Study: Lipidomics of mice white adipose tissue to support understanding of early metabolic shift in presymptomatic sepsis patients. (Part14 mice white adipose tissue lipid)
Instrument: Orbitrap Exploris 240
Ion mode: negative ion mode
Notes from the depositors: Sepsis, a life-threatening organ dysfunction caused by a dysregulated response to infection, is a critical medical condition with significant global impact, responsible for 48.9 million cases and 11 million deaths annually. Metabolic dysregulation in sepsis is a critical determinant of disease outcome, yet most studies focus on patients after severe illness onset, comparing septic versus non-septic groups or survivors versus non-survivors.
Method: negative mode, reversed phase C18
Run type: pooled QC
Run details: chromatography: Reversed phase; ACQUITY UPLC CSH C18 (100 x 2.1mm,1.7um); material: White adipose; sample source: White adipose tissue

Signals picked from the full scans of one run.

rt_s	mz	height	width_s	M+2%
602	1021.183	1.8e6	9	53
602	1019.181	1.3e6	9	-
602	1097.198	1.0e6	9	91
602	766.539	2.6e5	9	-
603	1053.165	4.9e5	16	-
603	1006.120	4.3e5	9	-
603	943.186	2.8e5	10	109
604	983.205	2.3e6	12	86
605	1091.061	3.3e5	11	-
605	1088.125	3.1e5	13	-
605	1075.092	1.1e6	13	-
605	235.926	5.2e5	128	-
605	1136.064	3.7e5	11	-
605	225.897	3.3e5	27	-
606	595.101	2.2e6	10	39
606	817.157	9.1e5	11	-
606	833.600	7.1e5	12	-
606	724.529	3.6e5	13	-
606	882.553	3.4e5	12	-
606	847.581	2.6e5	14	-
607	961.552	6.2e5	12	-
607	1029.539	4.2e5	10	-
607	1090.059	2.7e5	9	-
607	1036.117	1.7e6	9	81
607	1074.092	1.5e6	14	-
607	1072.094	1.3e6	13	-
607	1101.089	1.2e6	10	83
607	1076.092	7.5e5	12	24
607	1092.059	4.5e5	10	79
607	1128.169	3.9e5	8	66
607	1137.065	3.9e5	9	-
607	820.156	3.4e5	10	-
607	1021.517	2.6e5	10	-
607	1096.524	2.6e5	13	-
608	1100.088	1.1e6	10	-
608	820.562	6.2e5	13	44
608	1138.063	5.4e5	10	61
608	1110.120	5.2e5	10	87
608	727.107	4.7e5	11	-
608	686.513	4.6e5	11	-
608	908.209	3.6e5	9	-
608	888.550	2.6e5	13	49
609	898.578	1.9e6	13	18
609	1011.206	9.7e5	12	-
609	1079.188	8.0e5	12	88
609	1030.185	5.6e5	6	39
609	966.565	5.3e5	12	-
609	1007.167	1.4e6	10	84
609	960.549	1.1e6	11	-
609	1012.204	1.0e6	12	-
609	1028.536	5.4e5	12	-
609	1127.168	4.1e5	9	-
610	1003.170	1.1e6	10	48
610	921.150	7.8e5	8	62
610	1002.173	7.5e5	10	-
610	1001.172	7.0e5	10	-
610	1014.200	6.9e5	10	25
611	801.126	3.0e5	12	-
613	846.481	2.8e5	10	-
614	856.606	6.3e5	16	-
614	751.458	4.7e5	8	-
614	680.499	2.7e5	8	-
614	784.510	4.6e5	10	16
614	1033.161	2.6e5	9	-
615	953.122	2.2e6	11	80
616	679.496	7.3e5	8	-
616	750.325	1.3e6	8	93
616	935.111	9.6e5	10	-
616	1139.154	7.4e5	8	104
616	760.354	6.8e5	8	65
616	1089.160	6.0e5	6	57
616	1062.138	5.5e5	8	86
616	1208.059	4.4e5	8	60
616	1061.138	4.4e5	9	-
616	1206.060	3.8e5	9	-
616	1199.030	2.7e5	7	-
617	754.320	4.4e5	8	-
618	1207.060	4.0e5	8	-
618	1198.029	3.6e5	7	-
619	936.111	1.5e6	8	71
619	946.132	2.8e5	5	81
620	926.080	7.9e5	5	99
620	917.185	8.4e5	6	70
620	924.078	3.4e5	5	-
621	1006.123	9.1e5	5	68
621	996.084	6.3e5	6	90
621	1023.200	6.2e5	9	-
621	978.167	3.5e5	4	34
621	977.165	3.4e5	5	-
621	903.152	3.3e5	5	78
621	932.109	3.1e5	5	83
621	922.079	3.1e5	5	-
621	988.044	2.8e5	5	52
622	943.184	4.0e5	6	-
622	736.528	3.8e5	11	-
622	1111.106	6.5e5	28	-
622	945.182	4.7e5	6	-
622	1175.160	3.8e5	24	-
623	995.077	3.9e5	9	-
623	1128.173	1.1e6	6	-
623	1120.135	7.7e5	11	-
624	727.107	2.6e6	9	-
624	1088.125	1.8e6	10	33
625	461.116	1.8e6	10	31
625	507.121	9.7e5	9	31
625	1013.199	8.2e5	9	-
625	762.565	3.5e5	10	-
625	1137.247	5.7e5	10	-
625	897.500	4.8e5	9	-
625	671.099	4.2e5	14	-
626	889.197	1.1e6	8	54
626	1022.211	7.4e5	20	-
626	1164.123	5.4e5	22	-
626	1101.212	4.8e5	22	-
626	1025.434	4.7e5	3	-
626	317.072	3.3e5	8	-
626	372.901	2.9e5	89	-
626	1113.149	2.8e5	8	-
627	729.107	1.3e6	10	-
627	789.144	8.7e5	8	52
627	1069.143	5.9e5	12	-
627	964.484	5.8e5	10	-
627	1133.129	5.4e5	6	-
627	1140.235	4.4e5	14	-
627	1132.128	4.1e5	16	-
627	1032.470	3.3e5	12	-
627	1253.064	2.9e5	5	-
627	1129.111	2.8e5	10	-
628	1093.239	2.2e6	12	-
628	803.196	8.4e5	10	-
628	203.074	7.2e5	10	-
628	729.177	5.9e5	12	56
628	805.195	5.9e5	6	-
628	1043.174	5.2e5	12	94
628	256.568	4.5e5	10	-
628	744.545	4.0e5	12	-
628	227.495	3.2e5	8	-
628	1108.175	2.7e5	12	-
629	1053.248	2.7e6	11	-
629	203.087	2.0e6	10	-
629	834.526	1.5e6	10	-
629	298.047	1.3e6	10	-
629	1144.083	6.9e5	26	-
629	1079.171	6.3e5	13	106
629	1026.438	6.0e5	12	-
629	1165.122	5.8e5	16	-
629	1140.087	5.7e5	10	-
629	1138.246	5.6e5	9	-
629	1071.149	5.2e5	16	-
629	1061.230	4.6e5	7	-
629	902.513	4.1e5	10	-
629	256.817	4.1e5	9	-
629	1060.231	4.1e5	9	-
629	731.104	3.5e5	9	-
629	1237.144	3.3e5	8	-
629	1145.198	3.1e5	12	97
629	767.587	2.9e5	8	-
629	1006.246	2.7e5	4	-
629	1055.247	1.0e6	10	-
629	896.496	9.0e5	9	-
629	1142.085	7.6e5	27	-
629	1070.144	4.6e5	12	-
629	256.318	4.4e5	9	-
629	1174.152	3.9e5	15	-
629	1130.113	3.2e5	18	-
629	315.058	2.7e5	11	-
630	743.542	1.9e6	12	-
630	818.591	5.8e5	15	-
630	203.082	5.5e5	12	-
630	201.071	4.3e5	12	-
630	1147.089	4.2e5	10	-
630	965.486	3.6e5	7	-
630	1122.138	3.1e5	5	-
630	256.559	2.9e5	10	-
631	299.044	9.1e5	10	-
631	804.197	5.5e5	9	-
631	1139.237	5.2e5	15	-
631	1168.118	4.4e5	15	-
631	1103.124	3.9e5	4	-
631	1054.247	1.7e6	10	-
631	1050.252	9.2e5	10	-
631	1143.085	7.1e5	25	-
631	1059.232	4.0e5	8	-
632	304.914	9.5e5	185	-
632	952.144	5.6e5	9	-
632	951.143	5.5e5	10	-
632	1177.165	4.4e5	18	-
632	957.119	2.9e5	9	-
633	810.525	3.9e5	13	-
633	594.122	2.6e5	8	-
634	1141.084	3.9e5	25	-
635	892.177	4.3e5	8	-
635	801.125	4.1e5	8	-
635	641.107	9.3e5	8	37
635	802.126	3.4e5	10	-
636	792.553	7.1e5	10	20
636	1102.114	3.0e5	26	-
637	598.099	5.0e5	8	-
637	891.176	3.9e5	8	-
637	1176.160	3.7e5	23	-
